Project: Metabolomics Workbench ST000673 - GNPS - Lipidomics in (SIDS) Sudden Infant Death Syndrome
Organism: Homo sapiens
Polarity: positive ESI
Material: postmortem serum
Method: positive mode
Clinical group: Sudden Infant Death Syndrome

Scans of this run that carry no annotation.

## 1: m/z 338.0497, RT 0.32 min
mz_array: [71.0395, 73.0360, 88.0640, 90.0613, 105.0912, 124.0419, 126.0374, 141.0657, 143.0649, 177.0430, 179.0401, 194.0686, 196.0645, 230.0448, 232.0419, 283.0486, 285.0467, 321.2244, 338.0547]
intensity_array: [19, 3, 18, 4, 5, 2, 1, 4, 2, 95, 100, 6, 6, 7, 13, 2, 21, 1, 5]

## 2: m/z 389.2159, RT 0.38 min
mz_array: [112.8972, 114.8930, 133.0980, 136.9383, 150.9750, 158.1058, 166.9491, 192.9926, 208.9748, 209.0031, 218.9383, 224.9866, 257.1727, 260.9296, 276.9023, 290.9405, 291.0395, 291.0782, 291.0975, 291.1194, 300.1978, 306.1114, 306.9083, 307.0902, 313.1647, 318.2130, 329.0681, 329.0826, 336.2245, 351.0936, 353.0978, 353.1215, 353.2416, 354.2317, 371.2534, 372.2466]
intensity_array: [7, 44, 3, 10, 7, 3, 17, 7, 5, 12, 6, 3, 17, 3, 4, 13, 24, 9, 4, 16, 4, 4, 19, 100, 2, 14, 3, 5, 17, 35, 18, 5, 4, 12, 8, 4]

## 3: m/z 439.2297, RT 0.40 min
mz_array: [136.9422, 166.9501, 211.0944, 229.1442, 234.9169, 243.0176, 251.1276, 311.1271, 335.1282, 340.9942, 341.0567, 341.0950, 341.1298, 341.1436, 349.1341, 357.0069, 365.1075, 379.0945, 379.1264, 422.3199, 430.7631, 439.2249]
intensity_array: [4, 1, 3, 1, 2, 19, 1, 1, 1, 12, 2, 1, 1, 1, 1, 1, 1, 2, 6, 1, 1, 100]

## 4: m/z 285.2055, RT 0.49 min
mz_array: [69.0727, 135.0827, 135.1166, 145.0981, 155.0715, 170.0945, 172.1063, 173.1256, 181.0865, 183.0683, 184.1145, 185.0983, 187.1238, 198.0906, 199.0877, 199.1317, 200.0931, 202.9716, 211.0825, 211.1181, 212.1070, 215.1221, 226.0852, 227.0807, 228.0908, 238.1077, 239.1121, 242.0979, 243.1129, 250.1893, 257.1309, 267.1231, 267.1588, 267.1993, 268.1576, 285.2076]
intensity_array: [4, 3, 5, 3, 3, 4, 5, 3, 5, 4, 4, 3, 9, 23, 12, 7, 7, 5, 5, 5, 4, 11, 15, 8, 31, 5, 4, 4, 100, 3, 7, 3, 5, 7, 4, 48]

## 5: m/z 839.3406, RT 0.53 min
mz_array: [425.1353, 453.1657, 839.3366]
intensity_array: [40, 100, 13]

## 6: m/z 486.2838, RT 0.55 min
mz_array: [59.0528, 83.0885, 89.0625, 100.1144, 101.0983, 103.0793, 131.1060, 133.0885, 145.1222, 147.1041, 159.1379, 161.1171, 177.1127, 189.1496, 191.1283, 203.1643, 219.1717, 233.1783, 235.1559, 247.1890, 249.1685, 261.2044, 267.1161, 293.2022, 371.2290, 387.1845, 405.3382, 415.3144, 428.2690, 433.3319, 451.2666, 451.2933, 451.3431, 469.3350, 477.8357, 486.2827]
intensity_array: [4, 4, 4, 30, 3, 3, 2, 5, 5, 2, 7, 3, 3, 5, 3, 7, 4, 2, 2, 2, 2, 2, 2, 2, 2, 7, 3, 2, 3, 4, 2, 2, 7, 58, 4, 100]

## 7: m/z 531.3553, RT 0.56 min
mz_array: [89.0625, 97.1002, 103.0747, 116.0743, 116.1079, 116.1437, 117.0652, 117.1038, 117.1478, 119.0841, 125.0983, 131.1099, 133.0886, 143.1155, 145.1203, 147.1007, 153.0894, 159.1403, 171.1008, 190.1559, 221.1561, 239.1615, 243.1163, 257.1744, 275.1855, 342.1206, 343.2452, 409.2682, 425.1326, 427.2726, 455.1756, 496.3357, 513.3424, 514.2869, 514.3121, 514.3696]
intensity_array: [4, 1, 2, 2, 2, 14, 2, 10, 5, 2, 4, 2, 2, 3, 5, 2, 3, 3, 14, 3, 7, 3, 2, 26, 3, 4, 14, 3, 2, 23, 2, 3, 100, 3, 4, 22]

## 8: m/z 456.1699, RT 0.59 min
mz_array: [59.0539, 87.0809, 89.0615, 101.0974, 103.0758, 115.1134, 117.0913, 131.1100, 133.0891, 145.1214, 147.1013, 159.1373, 161.1190, 173.1510, 189.1535, 203.1646, 205.1487, 217.1785, 219.1705, 261.2074, 263.1826, 307.2155, 325.2271, 375.3270, 381.2773, 385.3099, 403.3160, 421.3221, 439.2729, 439.3270, 447.8210, 456.1699]
intensity_array: [2, 1, 1, 1, 1, 1, 1, 1, 1, 1, 1, 3, 1, 1, 1, 2, 1, 2, 1, 1, 1, 1, 1, 2, 1, 2, 2, 2, 1, 16, 2, 100]

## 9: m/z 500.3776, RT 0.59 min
mz_array: [59.0530, 89.0614, 101.0972, 103.0775, 115.1116, 131.1062, 133.0859, 145.1229, 147.1038, 159.1399, 177.1135, 189.1469, 191.1318, 203.1648, 205.1440, 217.1797, 223.1681, 247.1932, 249.1836, 261.2051, 277.2171, 279.2323, 291.2238, 363.2534, 387.3231, 401.3419, 405.3429, 411.3259, 415.2082, 423.3446, 429.3366, 447.3471, 465.3547, 483.3544, 491.8463, 500.3772]
intensity_array: [2, 2, 1, 2, 1, 1, 2, 2, 2, 4, 1, 1, 1, 4, 1, 1, 1, 1, 3, 1, 1, 1, 2, 1, 2, 2, 2, 3, 1, 2, 8, 11, 11, 29, 4, 100]

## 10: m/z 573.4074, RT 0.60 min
mz_array: [59.0521, 89.0614, 101.0945, 103.0744, 119.0855, 133.0858, 145.1246, 147.1018, 159.1106, 159.1389, 161.1170, 177.1113, 189.1490, 191.1308, 203.1620, 249.1729, 279.1807, 293.7054, 307.2154, 311.2162, 379.1003, 379.2780, 393.2897, 416.2141, 437.1987, 453.1664, 513.1761, 514.1854, 520.4074, 530.3436, 538.3484, 538.4125, 564.8911, 565.3965, 568.0607, 573.4051]
intensity_array: [2, 3, 1, 2, 1, 5, 3, 2, 3, 2, 2, 4, 2, 3, 2, 1, 1, 1, 1, 1, 1, 1, 1, 1, 2, 6, 34, 2, 1, 1, 2, 2, 10, 4, 2, 100]

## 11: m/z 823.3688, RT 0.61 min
mz_array: [409.1612, 437.1927, 453.1670, 823.3658]
intensity_array: [27, 100, 3, 28]

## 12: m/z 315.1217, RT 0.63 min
mz_array: [77.0395, 86.0967, 88.1160, 98.9773, 105.0369, 107.0904, 123.1173, 149.0603, 150.1294, 187.1140, 194.9665, 227.1023, 227.1217, 253.1004, 262.2295, 280.2323, 280.2532, 286.1156, 298.1759, 298.2107]
intensity_array: [4, 2, 1, 1, 11, 1, 5, 100, 1, 4, 2, 1, 2, 2, 1, 10, 1, 1, 2, 1]

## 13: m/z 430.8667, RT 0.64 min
mz_array: [81.0708, 97.0713, 105.0749, 119.0863, 120.0925, 131.0892, 133.0660, 135.0776, 135.1161, 145.1013, 147.1160, 149.0970, 151.0752, 177.1253, 187.1449, 215.1465, 231.1755, 251.1734, 264.1255, 269.1963, 271.2052, 279.1241, 280.1250, 287.1957, 297.1348, 297.2270, 317.2464, 349.2931, 367.2975, 377.2889, 395.2953, 396.1893, 413.3120, 414.2018, 415.1948, 415.2154]
intensity_array: [3, 5, 6, 21, 9, 3, 96, 8, 4, 5, 3, 3, 12, 12, 4, 5, 3, 8, 6, 15, 3, 22, 11, 3, 100, 5, 4, 4, 21, 27, 70, 13, 44, 39, 8, 10]

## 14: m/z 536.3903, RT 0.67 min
mz_array: [57.0743, 59.0525, 89.0627, 101.0986, 103.0793, 115.1131, 131.1084, 133.0854, 145.1231, 147.0986, 159.1377, 177.1143, 189.1476, 191.1304, 203.1639, 205.1408, 217.1846, 235.1522, 337.2051, 395.0864, 412.2943, 437.3038, 438.2074, 451.1544, 453.1696, 454.1712, 483.3603, 501.3145, 501.3423, 501.3645, 519.2345, 519.3574, 527.8774, 528.3736, 534.6309, 536.3875]
intensity_array: [1, 5, 4, 3, 2, 2, 3, 6, 3, 2, 5, 3, 4, 1, 4, 2, 2, 3, 2, 4, 2, 3, 7, 2, 5, 50, 3, 2, 3, 5, 14, 6, 22, 4, 2, 100]

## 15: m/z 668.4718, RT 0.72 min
mz_array: [57.0743, 89.0632, 103.0744, 115.1133, 129.0900, 131.0706, 131.1061, 133.0876, 145.1223, 147.1002, 159.1383, 177.1129, 189.1507, 191.1276, 203.1626, 217.1755, 221.1406, 254.1562, 279.1790, 337.2261, 415.2128, 432.2381, 438.1937, 453.1635, 602.3949, 608.2200, 633.4710, 659.9558, 660.4592, 666.3261, 666.8513, 668.4662]
intensity_array: [1, 2, 1, 1, 1, 1, 1, 3, 1, 1, 1, 1, 1, 1, 1, 1, 1, 1, 1, 1, 3, 1, 1, 1, 1, 1, 1, 5, 2, 2, 1, 100]

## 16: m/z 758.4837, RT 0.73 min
mz_array: [343.2254, 344.2305, 344.2801, 415.2099, 432.2366, 437.1939, 438.1971]
intensity_array: [3, 3, 30, 4, 2, 76, 100]

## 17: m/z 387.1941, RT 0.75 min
mz_array: [57.0755, 71.0547, 83.0511, 101.0616, 105.0709, 133.0646, 147.1192, 173.1312, 175.0158, 227.0451, 231.0768, 257.0567, 258.0587, 275.0680, 313.1186, 314.1244, 331.1299, 369.1819, 370.1861, 370.2309, 387.1946]
intensity_array: [1, 1, 3, 1, 3, 1, 1, 1, 35, 3, 5, 2, 1, 9, 7, 22, 91, 1, 31, 1, 100]

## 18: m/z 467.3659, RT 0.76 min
mz_array: [119.0939, 121.1004, 149.1344, 161.1424, 163.1472, 231.2143, 263.2227, 277.2145, 279.2224, 291.2329, 305.2414, 319.2621, 343.2643, 367.3337, 371.3313, 387.3451, 389.3392, 394.0919, 395.3273, 396.2956, 403.3523, 405.3541, 407.1961, 413.3415, 414.2843, 414.3075, 414.3426, 421.3598, 431.3525, 432.2933, 432.3188, 449.3629, 450.2154, 450.3341, 467.3671]
intensity_array: [4, 5, 4, 4, 9, 5, 5, 9, 10, 4, 4, 4, 5, 6, 14, 13, 29, 10, 10, 25, 30, 7, 5, 60, 5, 13, 5, 7, 100, 7, 13, 68, 10, 16, 85]

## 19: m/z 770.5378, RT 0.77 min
mz_array: [89.0606, 119.0847, 133.0871, 159.1363, 177.1121, 203.1612, 281.1443, 283.1685, 339.2314, 356.1687, 356.2672, 415.2087, 432.2306, 437.1880, 454.1688, 762.0220, 768.0582, 770.5289]
intensity_array: [1, 2, 1, 1, 1, 2, 1, 25, 100, 1, 1, 9, 1, 1, 1, 2, 1, 72]

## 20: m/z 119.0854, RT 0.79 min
mz_array: [50.0226, 51.0252, 59.0700, 60.0461, 62.0197, 63.0280, 65.0425, 77.0413, 78.0488, 78.0731, 79.0571, 91.0563, 93.0717, 102.0477, 102.0953, 103.0569, 104.0625, 115.0561, 117.0715, 119.0874]
intensity_array: [1, 3, 3, 3, 1, 1, 9, 19, 8, 2, 6, 45, 2, 3, 10, 8, 6, 8, 7, 100]

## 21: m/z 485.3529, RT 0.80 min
mz_array: [59.0532, 88.1144, 89.0631, 89.1209, 100.1152, 101.0968, 103.0764, 115.1157, 119.0854, 133.0892, 147.1017, 159.1389, 203.1655, 243.2120, 279.2378, 285.7310, 291.2376, 292.2367, 293.1974, 386.3564, 390.3429, 403.3557, 404.3636, 413.3384, 414.3462, 431.3467, 431.3616, 432.3570, 449.3585, 450.3661, 467.3493, 467.3751, 468.3757, 476.8463, 477.3398, 485.3571]
intensity_array: [6, 10, 4, 3, 2, 3, 3, 3, 2, 4, 3, 6, 4, 2, 3, 2, 3, 4, 3, 3, 13, 6, 30, 3, 41, 3, 4, 68, 8, 53, 4, 15, 51, 25, 3, 100]

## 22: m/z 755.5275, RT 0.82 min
mz_array: [89.0623, 119.0888, 133.0851, 145.1232, 147.1031, 159.1376, 189.1474, 205.1429, 235.1544, 285.7155, 306.2563, 340.2839, 341.1923, 341.2107, 341.2373, 341.2705, 343.2265, 369.1891, 409.1824, 415.2134, 416.2195, 417.2188, 418.2183, 432.2328, 433.2385, 434.2357, 435.1466, 435.1794, 435.2524, 435.3182, 437.1950, 439.1997, 453.1726, 747.0200, 747.5098, 755.5277]
intensity_array: [1, 2, 1, 1, 1, 1, 1, 1, 1, 2, 1, 1, 1, 3, 1, 1, 2, 1, 1, 7, 8, 4, 1, 2, 3, 1, 1, 3, 2, 1, 14, 1, 2, 3, 1, 100]

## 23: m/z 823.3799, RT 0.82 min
mz_array: [297.1630, 407.1787, 408.1459, 408.1870, 409.1710, 409.2553, 415.2127, 416.2130, 437.1928, 438.1958, 439.1818, 439.2043, 453.1585, 454.1729, 455.1689, 616.1808, 623.1938, 823.3800]
intensity_array: [1, 3, 1, 4, 32, 20, 2, 2, 100, 8, 1, 4, 7, 4, 7, 3, 2, 42]

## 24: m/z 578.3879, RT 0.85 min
mz_array: [153.0907, 171.0990, 193.1224, 211.1316, 229.1442, 257.1753, 287.1862, 315.2160, 399.2357, 427.2739, 437.1796, 457.2732, 467.3025, 485.3112, 507.3690, 543.3526, 561.2502, 561.3493, 561.3871, 578.3895]
intensity_array: [2, 3, 1, 1, 6, 3, 7, 8, 2, 3, 2, 3, 1, 19, 2, 100, 2, 2, 4, 79]

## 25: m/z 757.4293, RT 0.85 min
mz_array: [343.2256, 437.1940, 757.4261]
intensity_array: [13, 100, 13]

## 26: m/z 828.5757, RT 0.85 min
mz_array: [89.0605, 119.0864, 133.0890, 135.0810, 145.1249, 147.1056, 187.1151, 203.1632, 207.1019, 217.1227, 247.1361, 263.1286, 281.1391, 337.2158, 396.3208, 397.2014, 413.2731, 414.2289, 414.2767, 415.2151, 432.2231, 432.2454, 437.1889, 438.1922, 443.2698, 460.2783, 508.3646, 820.0287, 828.5779]
intensity_array: [2, 12, 1, 2, 1, 1, 1, 1, 2, 2, 2, 15, 2, 2, 2, 98, 2, 100, 1, 22, 2, 7, 4, 5, 1, 6, 1, 1, 93]

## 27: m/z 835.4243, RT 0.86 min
mz_array: [287.1472, 419.1831, 420.1881, 421.2162, 437.1933, 438.1953, 453.1594, 775.3996]
intensity_array: [2, 2, 4, 100, 52, 1, 1, 1]

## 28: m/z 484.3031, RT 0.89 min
mz_array: [59.0531, 88.0766, 88.1141, 100.1135, 115.1130, 133.0640, 159.1372, 161.1300, 173.1547, 175.1514, 217.1783, 231.2007, 251.1316, 265.2158, 273.2581, 277.2142, 279.2286, 287.2376, 291.2360, 305.2530, 317.2482, 319.2660, 331.2551, 333.2717, 371.3383, 385.3473, 389.3410, 395.3333, 403.3548, 413.3411, 421.3653, 431.3510, 449.3625, 467.2657, 467.3672, 484.3063]
intensity_array: [4, 2, 24, 6, 2, 2, 6, 2, 4, 2, 4, 2, 2, 2, 2, 2, 2, 2, 2, 2, 3, 2, 2, 2, 2, 4, 14, 8, 45, 39, 4, 84, 62, 2, 100, 74]

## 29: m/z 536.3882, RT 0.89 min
mz_array: [59.0507, 133.0671, 159.1402, 161.1315, 163.1494, 171.1138, 177.1229, 205.1584, 223.1708, 235.1641, 251.2004, 277.2179, 279.1259, 377.2753, 389.2650, 391.2773, 393.2998, 399.1825, 405.2971, 407.3123, 447.3634, 454.1659, 464.3645, 465.3763, 476.1527, 483.3817, 500.3743, 501.3248, 501.3940, 518.3911, 519.2164, 519.2418, 519.3903, 519.4073, 527.8789, 536.3915]
intensity_array: [2, 3, 5, 3, 3, 3, 2, 6, 17, 2, 4, 15, 2, 2, 3, 4, 5, 5, 4, 5, 3, 6, 2, 15, 3, 18, 2, 3, 100, 3, 4, 2, 6, 13, 16, 79]

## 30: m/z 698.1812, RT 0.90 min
mz_array: [498.1492, 521.1393, 579.1489, 594.1693, 638.1578, 656.1711, 698.1807]
intensity_array: [2, 12, 1, 20, 100, 9, 46]

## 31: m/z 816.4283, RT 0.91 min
mz_array: [119.0864, 133.0644, 135.0825, 235.1362, 251.1292, 261.1165, 263.1290, 281.1381, 295.1176, 385.2014, 397.1999, 401.2621, 402.2035, 402.2271, 415.2128, 419.1755, 420.1844, 432.2410, 437.1747, 437.1995, 438.1905, 438.2156, 439.2460, 457.2640, 474.2715, 474.2889, 616.1763, 617.1802, 618.1725, 638.1630, 754.2864, 816.4201]
intensity_array: [10, 9, 2, 2, 39, 2, 1, 9, 2, 22, 4, 2, 1, 19, 84, 2, 1, 26, 1, 1, 1, 2, 5, 5, 2, 5, 100, 17, 2, 1, 1, 17]

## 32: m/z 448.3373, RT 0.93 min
mz_array: [59.0514, 69.0736, 89.0589, 97.1007, 103.0735, 119.0859, 125.0960, 133.1014, 135.0783, 145.1206, 147.0979, 159.1368, 161.1196, 171.1032, 203.1659, 205.1449, 231.1481, 249.1720, 299.2169, 339.2409, 341.1887, 355.2313, 366.1542, 371.2085, 395.2761, 395.3092, 412.3222, 413.2523, 413.2901, 413.3078, 430.3212, 430.3531, 431.2532, 431.3001, 439.8201, 448.3396]
intensity_array: [6, 4, 3, 3, 3, 5, 4, 4, 5, 3, 4, 10, 4, 4, 7, 6, 3, 5, 4, 4, 6, 3, 3, 3, 3, 4, 9, 12, 6, 5, 8, 3, 81, 21, 42, 100]

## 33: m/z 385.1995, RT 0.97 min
mz_array: [59.0638, 83.0502, 86.0323, 105.0688, 119.0862, 129.0684, 130.0538, 133.0648, 147.0794, 151.0721, 171.1168, 173.1293, 187.1515, 233.1734, 235.1206, 235.1372, 243.1247, 248.2050, 251.1285, 265.1484, 298.1645, 325.1361, 326.2441, 332.2583, 332.2755, 349.3133, 350.2301, 350.2755, 367.1799, 367.1988, 367.2610, 367.3016, 368.2499, 368.2714, 368.2881, 368.3329]
intensity_array: [3, 2, 1, 2, 3, 3, 2, 100, 4, 3, 3, 1, 2, 1, 2, 4, 1, 2, 51, 4, 3, 1, 1, 9, 5, 2, 3, 6, 1, 4, 5, 3, 9, 4, 2, 3]

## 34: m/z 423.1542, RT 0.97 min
mz_array: [81.0715, 83.0502, 85.0303, 86.0349, 109.0981, 111.1033, 113.0353, 121.1035, 136.0410, 175.0181, 271.1310, 293.0338, 294.0344, 308.1904, 349.0981, 350.1019, 360.2915, 361.2069, 363.2190, 364.2540, 388.2752, 405.1628, 405.1713, 406.1428, 406.1656, 423.1579]
intensity_array: [2, 1, 2, 1, 1, 1, 1, 1, 1, 1, 1, 2, 3, 1, 5, 8, 1, 1, 1, 1, 2, 3, 2, 1, 9, 100]

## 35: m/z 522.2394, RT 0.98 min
mz_array: [88.1140, 105.0700, 119.0478, 129.0548, 133.0850, 145.1240, 147.1119, 161.1295, 203.1626, 260.9903, 265.1071, 337.0212, 337.2751, 369.1677, 385.1676, 393.0868, 399.1420, 447.7194, 449.1461, 466.1707, 487.3354, 505.2209, 505.3529, 513.3806, 513.8747, 522.2461]
intensity_array: [1, 11, 4, 2, 1, 2, 3, 1, 1, 7, 8, 9, 2, 1, 11, 37, 2, 1, 100, 2, 5, 62, 1, 2, 2, 43]

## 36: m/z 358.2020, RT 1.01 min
mz_array: [59.0617, 88.1107, 91.0535, 95.0833, 119.0899, 147.1150, 149.0226, 161.0920, 165.0691, 173.1369, 182.0674, 205.0837, 228.9454, 229.0427, 229.0565, 239.0686, 256.9622, 274.1859, 277.1738, 281.2112, 285.1227, 305.2465, 309.2134, 309.2406, 309.2650, 313.1431, 323.1612, 323.2132, 323.2543, 323.2842, 323.2961, 341.0931, 341.1750, 341.2146, 341.2350, 358.1998]
intensity_array: [4, 5, 4, 2, 3, 2, 12, 2, 5, 2, 2, 7, 1, 7, 1, 3, 14, 2, 3, 3, 5, 2, 5, 5, 2, 23, 2, 4, 7, 2, 3, 100, 7, 3, 11, 80]

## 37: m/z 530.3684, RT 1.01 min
mz_array: [74.0977, 88.1131, 147.1137, 161.1287, 179.1431, 197.1530, 199.1699, 231.2394, 239.1633, 253.2497, 257.1756, 263.2389, 279.2233, 281.2473, 299.2585, 317.2697, 319.2587, 325.2323, 343.2389, 344.2425, 345.2726, 361.2749, 431.3969, 439.2429, 441.3713, 459.3864, 470.2771, 474.1415, 477.3874, 477.4162, 495.2795, 495.3385, 495.4019, 513.2848, 513.3391, 513.4155]
intensity_array: [38, 40, 6, 6, 10, 11, 8, 9, 9, 7, 21, 7, 8, 100, 35, 58, 12, 12, 9, 8, 8, 6, 7, 6, 18, 11, 7, 11, 32, 11, 9, 24, 83, 6, 58, 55]

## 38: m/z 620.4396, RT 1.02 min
mz_array: [157.0857, 171.0999, 185.1166, 229.1424, 243.1585, 257.1746, 271.1890, 315.2168, 321.2414, 322.2388, 329.2303, 343.2488, 357.2626, 413.2509, 441.2834, 499.3252, 527.3539, 585.3987, 603.4072, 620.4343]
intensity_array: [1, 3, 1, 1, 2, 4, 3, 8, 1, 1, 8, 5, 2, 2, 3, 25, 10, 100, 15, 54]

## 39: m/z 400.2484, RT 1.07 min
mz_array: [88.0772, 88.1133, 102.1253, 119.0847, 131.0877, 133.0653, 135.0724, 144.0952, 157.0988, 159.1169, 169.1021, 187.1111, 200.0753, 233.1180, 249.1082, 271.1599, 300.1669, 318.1144, 337.1779, 337.1946, 347.2934, 365.2448, 365.2998, 365.3244, 383.1865, 383.2422, 383.2708, 383.3517, 400.2508]
intensity_array: [13, 100, 1, 6, 2, 27, 1, 2, 3, 6, 3, 15, 1, 33, 5, 2, 2, 1, 8, 1, 2, 3, 2, 1, 11, 3, 4, 1, 43]

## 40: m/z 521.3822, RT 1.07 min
mz_array: [57.0745, 59.0514, 89.0581, 103.0757, 133.0896, 159.1369, 165.0355, 173.1496, 177.1159, 184.0723, 191.1324, 203.1628, 207.1737, 217.0897, 217.1840, 235.1576, 249.1700, 299.7271, 335.1200, 339.2494, 351.2285, 393.3004, 418.3124, 448.1826, 459.1777, 467.3940, 485.3218, 485.3793, 485.3995, 486.3044, 503.4152, 504.2375, 504.3030, 504.3204, 512.8744, 521.3845]
intensity_array: [2, 2, 2, 2, 4, 4, 1, 1, 2, 1, 2, 1, 1, 2, 3, 1, 2, 1, 2, 4, 2, 2, 2, 2, 2, 2, 1, 3, 3, 3, 6, 20, 2, 1, 13, 100]
